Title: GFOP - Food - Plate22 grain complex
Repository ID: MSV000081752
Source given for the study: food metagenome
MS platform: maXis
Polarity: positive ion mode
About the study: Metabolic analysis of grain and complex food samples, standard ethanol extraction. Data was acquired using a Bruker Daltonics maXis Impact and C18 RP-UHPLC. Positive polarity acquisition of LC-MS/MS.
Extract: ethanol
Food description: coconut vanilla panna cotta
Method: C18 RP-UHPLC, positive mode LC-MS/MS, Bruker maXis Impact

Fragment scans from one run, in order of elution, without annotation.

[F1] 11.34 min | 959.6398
| m/z | intensidad (%) |
| ---: | ---: |
| 89.063 | 1 |
| 133.089 | 2 |
| 177.116 | 1 |
| 239.241 | 1 |
| 283.269 | 25 |
| 284.274 | 5 |
| 481.273 | 1 |
| 525.298 | 1 |
| 543.398 | 1 |
| 569.328 | 1 |
| 587.424 | 1 |
| 631.451 | 1 |
| 719.511 | 1 |
| 872.088 | 1 |
| 872.588 | 1 |
| 915.616 | 1 |
| 916.116 | 1 |
| 957.161 | 1 |
| 957.663 | 1 |
| 959.640 | 100 |

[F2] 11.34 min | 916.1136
| m/z | intensidad (%) |
| ---: | ---: |
| 133.089 | 1 |
| 177.117 | 1 |
| 283.269 | 26 |
| 284.273 | 6 |
| 285.275 | 1 |
| 481.271 | 1 |
| 525.297 | 1 |
| 569.326 | 1 |
| 675.477 | 1 |
| 913.137 | 1 |
| 913.635 | 1 |
| 914.140 | 1 |
| 916.114 | 100 |

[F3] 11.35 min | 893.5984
| m/z | intensidad (%) |
| ---: | ---: |
| 133.089 | 1 |
| 239.240 | 1 |
| 283.269 | 28 |
| 284.272 | 5 |
| 285.274 | 1 |
| 481.272 | 1 |
| 525.299 | 1 |
| 587.424 | 1 |
| 891.123 | 1 |
| 891.625 | 1 |
| 893.599 | 100 |

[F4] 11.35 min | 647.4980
| m/z | intensidad (%) |
| ---: | ---: |
| 183.102 | 9 |
| 183.177 | 12 |
| 209.118 | 24 |
| 257.218 | 7 |
| 285.246 | 7 |
| 381.311 | 6 |
| 399.319 | 9 |
| 409.338 | 10 |
| 421.304 | 22 |
| 422.307 | 6 |
| 425.335 | 8 |
| 427.349 | 6 |
| 439.386 | 7 |
| 447.319 | 20 |
| 448.321 | 6 |
| 449.333 | 14 |
| 450.333 | 5 |
| 461.372 | 5 |
| 467.419 | 26 |
| 468.421 | 10 |
| 489.401 | 10 |
| 647.500 | 100 |

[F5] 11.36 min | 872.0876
| m/z | intensidad (%) |
| ---: | ---: |
| 133.090 | 1 |
| 239.243 | 1 |
| 283.269 | 30 |
| 284.273 | 7 |
| 285.275 | 1 |
| 349.189 | 1 |
| 481.269 | 1 |
| 719.513 | 1 |
| 869.107 | 1 |
| 869.620 | 1 |
| 872.087 | 100 |

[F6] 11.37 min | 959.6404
| m/z | intensidad (%) |
| ---: | ---: |
| 89.063 | 1 |
| 133.089 | 1 |
| 177.117 | 1 |
| 283.269 | 24 |
| 284.273 | 5 |
| 481.274 | 1 |
| 525.297 | 1 |
| 543.400 | 1 |
| 569.326 | 1 |
| 587.427 | 1 |
| 613.354 | 1 |
| 631.456 | 1 |
| 719.506 | 1 |
| 872.089 | 1 |
| 915.609 | 1 |
| 916.114 | 1 |
| 957.167 | 1 |
| 957.669 | 1 |
| 959.641 | 100 |

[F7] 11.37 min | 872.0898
| m/z | intensidad (%) |
| ---: | ---: |
| 133.090 | 1 |
| 239.242 | 1 |
| 283.269 | 27 |
| 284.274 | 5 |
| 285.276 | 1 |
| 437.244 | 1 |
| 481.272 | 1 |
| 543.404 | 1 |
| 675.483 | 1 |
| 869.612 | 1 |
| 872.088 | 100 |

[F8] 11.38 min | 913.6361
| m/z | intensidad (%) |
| ---: | ---: |
| 89.063 | 2 |
| 133.088 | 4 |
| 177.115 | 3 |
| 239.243 | 3 |
| 283.270 | 100 |
| 284.272 | 17 |
| 481.271 | 3 |
| 499.370 | 2 |
| 525.303 | 3 |
| 587.429 | 2 |
| 913.646 | 3 |

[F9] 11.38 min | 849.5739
| m/z | intensidad (%) |
| ---: | ---: |
| 89.065 | 1 |
| 133.089 | 1 |
| 177.116 | 1 |
| 261.140 | 1 |
| 283.269 | 27 |
| 284.273 | 5 |
| 285.275 | 2 |
| 847.545 | 1 |
| 849.573 | 100 |

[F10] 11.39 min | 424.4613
| m/z | intensidad (%) |
| ---: | ---: |
| 88.077 | 1 |
| 102.095 | 1 |
| 172.172 | 3 |
| 200.206 | 11 |
| 201.211 | 2 |
| 228.236 | 2 |
| 229.237 | 1 |
| 256.268 | 4 |
| 257.278 | 1 |
| 284.303 | 1 |
| 312.329 | 1 |
| 424.461 | 100 |

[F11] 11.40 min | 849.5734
| m/z | intensidad (%) |
| ---: | ---: |
| 89.064 | 1 |
| 133.087 | 1 |
| 177.117 | 1 |
| 283.269 | 26 |
| 284.272 | 6 |
| 285.278 | 1 |
| 349.195 | 1 |
| 675.478 | 1 |
| 847.559 | 1 |
| 849.571 | 100 |

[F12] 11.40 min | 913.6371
| m/z | intensidad (%) |
| ---: | ---: |
| 133.088 | 5 |
| 177.116 | 2 |
| 239.241 | 2 |
| 283.269 | 100 |
| 284.273 | 21 |
| 285.280 | 2 |
| 393.220 | 2 |
| 437.244 | 3 |
| 455.342 | 2 |
| 481.269 | 3 |
| 499.372 | 2 |
| 525.298 | 4 |
| 543.395 | 3 |
| 569.324 | 3 |
| 631.450 | 2 |
| 827.561 | 2 |
| 913.640 | 3 |

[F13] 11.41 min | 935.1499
| m/z | intensidad (%) |
| ---: | ---: |
| 89.062 | 3 |
| 133.088 | 6 |
| 177.115 | 3 |
| 239.242 | 2 |
| 283.269 | 100 |
| 284.272 | 19 |
| 285.275 | 4 |
| 437.243 | 3 |
| 481.270 | 3 |
| 499.373 | 2 |
| 525.297 | 5 |
| 543.396 | 4 |
| 569.325 | 4 |
| 587.426 | 3 |
| 613.349 | 2 |
| 849.572 | 9 |
| 850.073 | 7 |
| 850.569 | 3 |
| 893.598 | 3 |
| 894.102 | 5 |
| 894.600 | 3 |
| 935.151 | 5 |

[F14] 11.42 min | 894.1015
| m/z | intensidad (%) |
| ---: | ---: |
| 133.089 | 1 |
| 283.269 | 22 |
| 284.272 | 5 |
| 437.246 | 1 |
| 481.271 | 1 |
| 525.299 | 1 |
| 543.397 | 1 |
| 587.429 | 1 |
| 891.618 | 1 |
| 894.101 | 100 |

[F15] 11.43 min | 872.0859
| m/z | intensidad (%) |
| ---: | ---: |
| 133.089 | 1 |
| 239.241 | 1 |
| 283.269 | 22 |
| 284.273 | 4 |
| 285.274 | 1 |
| 437.242 | 1 |
| 499.373 | 1 |
| 631.456 | 1 |
| 872.087 | 100 |

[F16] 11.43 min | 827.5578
| m/z | intensidad (%) |
| ---: | ---: |
| 133.088 | 1 |
| 177.115 | 1 |
| 239.244 | 1 |
| 283.269 | 25 |
| 284.273 | 5 |
| 285.274 | 1 |
| 437.242 | 1 |
| 587.431 | 1 |
| 827.559 | 100 |

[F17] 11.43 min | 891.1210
| m/z | intensidad (%) |
| ---: | ---: |
| 89.063 | 2 |
| 133.089 | 5 |
| 177.116 | 3 |
| 239.241 | 3 |
| 283.269 | 100 |
| 284.273 | 23 |
| 285.276 | 3 |
| 349.190 | 2 |
| 393.217 | 3 |
| 437.246 | 3 |
| 455.345 | 3 |
| 481.270 | 4 |
| 499.372 | 3 |
| 525.298 | 4 |
| 543.398 | 3 |
| 587.425 | 3 |
| 675.472 | 2 |
| 805.545 | 2 |
| 806.050 | 2 |
| 849.572 | 2 |
| 891.114 | 3 |

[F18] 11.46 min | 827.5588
| m/z | intensidad (%) |
| ---: | ---: |
| 133.089 | 1 |
| 239.242 | 1 |
| 283.269 | 22 |
| 284.273 | 4 |
| 285.275 | 1 |
| 455.342 | 1 |
| 481.273 | 1 |
| 827.559 | 100 |

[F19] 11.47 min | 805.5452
| m/z | intensidad (%) |
| ---: | ---: |
| 184.077 | 2 |
| 239.241 | 1 |
| 283.269 | 21 |
| 284.273 | 4 |
| 805.545 | 100 |

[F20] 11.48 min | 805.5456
| m/z | intensidad (%) |
| ---: | ---: |
| 133.090 | 1 |
| 184.077 | 2 |
| 239.241 | 1 |
| 283.220 | 1 |
| 283.270 | 19 |
| 284.272 | 4 |
| 805.545 | 100 |

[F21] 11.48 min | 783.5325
| m/z | intensidad (%) |
| ---: | ---: |
| 133.089 | 1 |
| 184.078 | 7 |
| 239.244 | 1 |
| 283.269 | 21 |
| 284.273 | 4 |
| 783.532 | 100 |

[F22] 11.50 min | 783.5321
| m/z | intensidad (%) |
| ---: | ---: |
| 184.077 | 7 |
| 185.081 | 1 |
| 239.241 | 1 |
| 283.269 | 18 |
| 284.272 | 4 |
| 285.275 | 1 |
| 393.220 | 1 |
| 783.532 | 100 |

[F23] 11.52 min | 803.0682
| m/z | intensidad (%) |
| ---: | ---: |
| 133.088 | 4 |
| 184.077 | 4 |
| 239.243 | 5 |
| 283.269 | 100 |
| 284.272 | 21 |
| 285.271 | 2 |
| 437.245 | 3 |
| 481.270 | 2 |

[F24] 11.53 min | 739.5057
| m/z | intensidad (%) |
| ---: | ---: |
| 109.104 | 1 |
| 239.239 | 2 |
| 283.269 | 17 |
| 284.275 | 5 |
| 455.341 | 1 |
| 675.479 | 1 |
| 739.507 | 100 |

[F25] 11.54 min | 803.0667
| m/z | intensidad (%) |
| ---: | ---: |
| 133.088 | 2 |
| 184.078 | 3 |
| 239.242 | 6 |
| 283.269 | 100 |
| 284.273 | 19 |
| 393.221 | 2 |
| 437.243 | 4 |
| 481.271 | 3 |
| 499.373 | 2 |
| 631.448 | 3 |

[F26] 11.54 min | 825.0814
| m/z | intensidad (%) |
| ---: | ---: |
| 133.089 | 3 |
| 239.246 | 2 |
| 283.269 | 100 |
| 284.273 | 21 |
| 285.272 | 2 |
| 393.217 | 3 |
| 437.249 | 3 |
| 455.346 | 2 |
| 481.271 | 5 |
| 499.374 | 4 |
| 525.299 | 3 |
| 543.397 | 4 |
| 631.450 | 2 |
| 783.536 | 2 |
| 784.036 | 2 |

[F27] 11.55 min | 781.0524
| m/z | intensidad (%) |
| ---: | ---: |
| 133.088 | 4 |
| 184.077 | 16 |
| 239.243 | 5 |
| 283.210 | 3 |
| 283.270 | 100 |
| 284.272 | 19 |
| 285.277 | 3 |
| 437.243 | 3 |
| 587.429 | 2 |
| 739.504 | 3 |

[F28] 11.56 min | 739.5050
| m/z | intensidad (%) |
| ---: | ---: |
| 261.138 | 1 |
| 283.270 | 19 |
| 284.271 | 5 |
| 285.281 | 1 |
| 697.383 | 1 |
| 739.505 | 100 |

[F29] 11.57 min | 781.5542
| m/z | intensidad (%) |
| ---: | ---: |
| 133.091 | 4 |
| 184.077 | 22 |
| 239.244 | 4 |
| 261.135 | 2 |
| 283.270 | 100 |
| 284.273 | 19 |
| 393.215 | 3 |
| 437.248 | 3 |
| 455.340 | 3 |
| 499.374 | 3 |
| 631.454 | 2 |
| 779.591 | 2 |

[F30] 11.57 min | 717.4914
| m/z | intensidad (%) |
| ---: | ---: |
| 283.269 | 16 |
| 284.273 | 3 |
| 589.421 | 2 |
| 715.480 | 5 |
| 717.492 | 100 |
